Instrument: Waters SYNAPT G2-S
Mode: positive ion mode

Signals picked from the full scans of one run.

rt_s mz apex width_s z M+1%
9 96.965 1.7e2 11 - -
10 171.144 4.3e2 29 - -
10 232.890 1.2e2 15 - -
15 194.936 1.5e2 14 - -
17 161.007 1.8e2 9 - -
17 111.085 1.7e2 17 - -
18 182.955 4.3e2 10 - -
18 194.114 4.2e2 11 - -
18 302.080 9.0e1 15 - -
21 392.819 2.0e2 8 - -
21 187.120 1.8e2 8 - -
21 195.997 1.2e2 17 - -
23 218.924 4.0e2 11 - -
23 141.930 2.0e2 20 - -
23 413.274 2.0e2 15 - -
23 182.928 1.2e2 14 - -
23 91.047 1.0e2 29 - -
24 166.953 3.4e2 8 - -
24 453.247 1.3e2 12 - -
25 312.327 3.3e2 27 - -
25 131.996 2.1e2 7 - -
25 163.034 1.9e2 41 - -
28 213.883 3.5e2 8 - -
29 98.962 2.9e2 17 - -
29 182.978 1.0e2 13 - -
30 138.966 1.5e2 11 - -
30 168.948 1.4e2 13 - -
32 114.965 3.3e2 25 - -
32 145.030 2.3e2 20 - -
32 90.969 2.2e2 14 - -
32 114.059 1.0e2 16 - -
33 190.932 4.9e2 6 - -
33 179.059 2.5e2 13 - -
33 197.123 1.8e2 14 - -
33 191.912 1.6e2 15 - -
34 192.140 2.1e2 18 - -
34 161.006 2.1e2 12 - -
34 247.888 1.8e2 10 - -
34 245.886 1.3e2 10 - -
34 138.979 1.1e2 11 - -
